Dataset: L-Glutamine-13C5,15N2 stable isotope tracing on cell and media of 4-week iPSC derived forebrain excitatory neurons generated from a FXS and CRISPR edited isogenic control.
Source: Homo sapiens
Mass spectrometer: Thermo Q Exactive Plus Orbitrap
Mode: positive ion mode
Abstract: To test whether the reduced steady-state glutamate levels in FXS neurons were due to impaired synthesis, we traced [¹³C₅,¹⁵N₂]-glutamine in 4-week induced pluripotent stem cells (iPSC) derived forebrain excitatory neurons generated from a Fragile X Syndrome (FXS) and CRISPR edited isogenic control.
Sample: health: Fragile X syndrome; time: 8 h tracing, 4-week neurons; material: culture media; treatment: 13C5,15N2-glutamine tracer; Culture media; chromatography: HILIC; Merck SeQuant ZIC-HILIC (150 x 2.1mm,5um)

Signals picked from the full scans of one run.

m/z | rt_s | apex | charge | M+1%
227.122 | 220 | 5.0e4 | - | -
191.029 | 220 | 4.2e4 | - | -
111.075 | 220 | 4.2e4 | - | -
532.439 | 220 | 3.9e4 | - | -
84.064 | 221 | 4.9e4 | - | -
267.047 | 221 | 4.8e4 | - | -
286.238 | 223 | 4.8e4 | - | -
234.149 | 223 | 4.8e4 | - | -
214.180 | 223 | 4.7e4 | - | -
150.128 | 223 | 3.8e4 | - | -
213.160 | 224 | 7.3e4 | - | -
168.058 | 224 | 5.2e4 | - | -
74.080 | 224 | 5.0e4 | - | -
218.103 | 224 | 4.8e4 | - | -
286.310 | 224 | 4.7e4 | - | -
314.269 | 224 | 4.7e4 | - | -
133.086 | 224 | 4.5e4 | - | -
112.087 | 227 | 9.5e5 | - | -
94.066 | 227 | 1.4e5 | - | -
167.154 | 227 | 5.9e4 | - | -
198.149 | 227 | 5.0e4 | - | -
290.269 | 227 | 4.0e4 | - | -
226.118 | 229 | 3.9e5 | - | -
122.060 | 229 | 1.9e5 | - | -
186.076 | 229 | 8.6e4 | - | -
127.050 | 229 | 6.5e4 | - | -
166.123 | 229 | 5.6e4 | - | -
185.201 | 229 | 5.3e4 | - | -
309.227 | 229 | 5.0e4 | - | -
179.118 | 229 | 4.8e4 | - | -
169.108 | 229 | 4.6e4 | - | -
133.080 | 229 | 4.6e4 | - | -
196.108 | 229 | 4.3e4 | - | -
167.082 | 230 | 2.3e5 | - | -
118.087 | 232 | 9.0e5 | - | -
154.123 | 232 | 9.4e4 | - | -
680.479 | 232 | 7.1e4 | - | -
137.107 | 232 | 6.6e4 | - | -
365.207 | 232 | 6.5e4 | - | -
162.055 | 232 | 6.4e4 | - | -
208.170 | 232 | 6.0e4 | - | -
286.064 | 232 | 5.2e4 | - | -
155.107 | 233 | 6.7e4 | - | -
187.144 | 233 | 6.2e4 | - | -
152.107 | 233 | 4.9e4 | - | -
143.154 | 234 | 3.7e5 | - | -
278.248 | 234 | 1.6e5 | - | -
170.096 | 234 | 7.6e4 | - | -
191.179 | 234 | 6.5e4 | - | -
214.108 | 234 | 5.6e4 | - | -
475.170 | 234 | 5.5e4 | - | -
813.683 | 234 | 5.2e4 | - | -
113.091 | 236 | 6.9e4 | - | -
189.123 | 236 | 5.5e4 | - | -
331.129 | 237 | 1.3e5 | - | -
200.237 | 237 | 6.0e4 | - | -
135.117 | 237 | 5.9e4 | - | -
245.101 | 237 | 5.3e4 | - | -
531.407 | 237 | 4.6e4 | - | -
163.133 | 239 | 6.6e4 | - | -
326.280 | 239 | 5.9e4 | - | -
200.165 | 239 | 4.4e4 | - | -
100.113 | 242 | 8.7e5 | - | -
405.199 | 242 | 8.0e4 | - | -
128.144 | 242 | 8.0e4 | - | -
172.043 | 242 | 7.6e4 | - | -
260.258 | 242 | 7.0e4 | - | -
286.958 | 242 | 6.9e4 | - | -
343.306 | 242 | 6.4e4 | - | -
106.065 | 242 | 5.8e4 | - | -
354.120 | 242 | 5.7e4 | - | -
144.066 | 243 | 2.2e5 | - | -
241.979 | 243 | 1.6e5 | - | -
194.984 | 243 | 1.3e5 | - | -
269.100 | 243 | 7.8e4 | - | -
178.086 | 243 | 6.6e4 | - | -
133.076 | 243 | 6.3e4 | - | -
560.470 | 243 | 5.6e4 | - | -
105.074 | 243 | 5.6e4 | - | -
167.154 | 243 | 4.9e4 | - | -
182.118 | 245 | 8.2e4 | - | -
220.084 | 245 | 6.0e4 | - | -
90.055 | 246 | 3.9e5 | - | -
192.986 | 246 | 2.1e5 | - | -
340.259 | 246 | 9.0e4 | - | -
216.160 | 246 | 6.9e4 | - | -
302.196 | 246 | 6.7e4 | - | -
309.227 | 246 | 5.9e4 | - | -
104.037 | 246 | 4.7e4 | - | -
90.092 | 247 | 9.7e5 | - | -
116.082 | 247 | 9.4e5 | - | -
95.061 | 247 | 8.5e5 | - | -
144.077 | 247 | 8.4e5 | - | -
115.087 | 247 | 8.3e5 | - | -
131.082 | 247 | 8.2e5 | - | -
167.093 | 247 | 8.1e5 | - | -
99.067 | 247 | 8.1e5 | - | -
170.092 | 247 | 8.0e5 | - | -
145.097 | 247 | 8.0e5 | - | -
111.056 | 247 | 7.9e5 | - | -
151.098 | 247 | 7.9e5 | - | -
125.082 | 247 | 7.8e5 | - | -
152.082 | 247 | 7.2e5 | - | -
85.077 | 247 | 6.8e5 | - | -
89.071 | 247 | 6.8e5 | - | -
139.098 | 247 | 6.4e5 | - | -
144.982 | 247 | 6.3e5 | - | -
85.040 | 247 | 6.2e5 | - | -
138.066 | 247 | 5.9e5 | - | -
181.109 | 247 | 5.9e5 | - | -
142.098 | 247 | 5.6e5 | - | -
84.056 | 247 | 5.5e5 | - | -
143.082 | 247 | 5.4e5 | - | -
129.066 | 247 | 5.2e5 | - | -
153.077 | 247 | 5.2e5 | - | -
168.069 | 247 | 5.1e5 | - | -
126.103 | 247 | 4.8e5 | - | -
141.066 | 247 | 4.8e5 | - | -
179.093 | 247 | 4.6e5 | - | -
149.082 | 247 | 4.6e5 | - | -
109.076 | 247 | 4.4e5 | - | -
166.098 | 247 | 4.3e5 | - | -
163.098 | 247 | 4.3e5 | - | -
103.087 | 247 | 4.3e5 | - | -
165.077 | 247 | 4.2e5 | - | -
154.990 | 247 | 4.1e5 | - | -
168.113 | 247 | 3.9e5 | - | -
99.092 | 247 | 3.9e5 | - | -
168.077 | 247 | 3.9e5 | - | -
123.067 | 247 | 3.7e5 | - | -
138.103 | 247 | 3.6e5 | - | -
127.050 | 247 | 3.5e5 | - | -
184.108 | 247 | 3.5e5 | - | -
139.087 | 247 | 3.4e5 | - | -
193.109 | 247 | 3.3e5 | - | -
182.092 | 247 | 3.1e5 | - | -
108.056 | 247 | 3.0e5 | - | -
157.097 | 247 | 2.9e5 | - | -
209.103 | 247 | 2.8e5 | - | -
164.082 | 247 | 2.8e5 | - | -
155.082 | 247 | 2.8e5 | - | -
127.062 | 247 | 2.7e5 | - | -
114.055 | 247 | 2.7e5 | - | -
150.103 | 247 | 2.7e5 | - | -
115.051 | 247 | 2.7e5 | - | -
159.076 | 247 | 2.7e5 | - | -
146.980 | 247 | 2.6e5 | - | -
148.087 | 247 | 2.5e5 | - | -
178.109 | 247 | 2.2e5 | - | -
173.092 | 247 | 2.1e5 | - | -
150.066 | 247 | 2.1e5 | - | -
335.106 | 247 | 2.0e5 | - | -
207.124 | 247 | 2.0e5 | - | -
191.093 | 247 | 1.8e5 | - | -
184.073 | 247 | 1.8e5 | - | -
180.113 | 247 | 1.7e5 | - | -
100.040 | 247 | 1.6e5 | - | -
187.108 | 247 | 1.6e5 | - | -
186.124 | 247 | 1.6e5 | - | -
185.092 | 247 | 1.6e5 | - | -
153.102 | 247 | 1.5e5 | - | -
199.108 | 247 | 1.5e5 | - | -
232.119 | 247 | 1.5e5 | - | -
111.067 | 247 | 1.4e5 | - | -
123.092 | 247 | 1.3e5 | - | -
178.098 | 247 | 1.3e5 | - | -
74.072 | 247 | 1.3e5 | - | -
205.108 | 247 | 1.3e5 | - | -
153.066 | 247 | 1.3e5 | - | -
143.118 | 247 | 1.2e5 | - | -
180.138 | 247 | 1.1e5 | - | -
197.128 | 247 | 1.1e5 | - | -
150.078 | 247 | 1.1e5 | - | -
181.097 | 247 | 1.1e5 | - | -
161.082 | 247 | 9.7e4 | - | -
204.124 | 247 | 9.0e4 | - | -
229.119 | 247 | 8.9e4 | - | -
162.103 | 247 | 8.7e4 | - | -
183.113 | 247 | 7.8e4 | - | -
215.103 | 247 | 7.3e4 | - | -
184.133 | 247 | 6.9e4 | - | -
219.134 | 247 | 6.7e4 | - | -
188.129 | 247 | 6.7e4 | - | -
239.981 | 249 | 3.8e5 | - | -
261.121 | 249 | 9.9e4 | - | -
273.051 | 249 | 8.6e4 | - | -
192.102 | 249 | 5.0e4 | - | -
417.073 | 250 | 8.6e4 | - | -
71.074 | 250 | 6.7e4 | - | -
453.343 | 250 | 6.5e4 | - | -
133.080 | 250 | 5.3e4 | - | -
134.027 | 252 | 5.2e5 | - | -
340.394 | 252 | 4.9e4 | - | -
88.022 | 253 | 3.9e5 | - | -
180.102 | 253 | 3.8e5 | - | -
220.133 | 253 | 2.5e5 | - | -
436.342 | 253 | 6.7e4 | - | -
97.992 | 253 | 4.9e4 | - | -
90.055 | 255 | 5.6e5 | - | -
155.154 | 255 | 1.5e5 | - | -
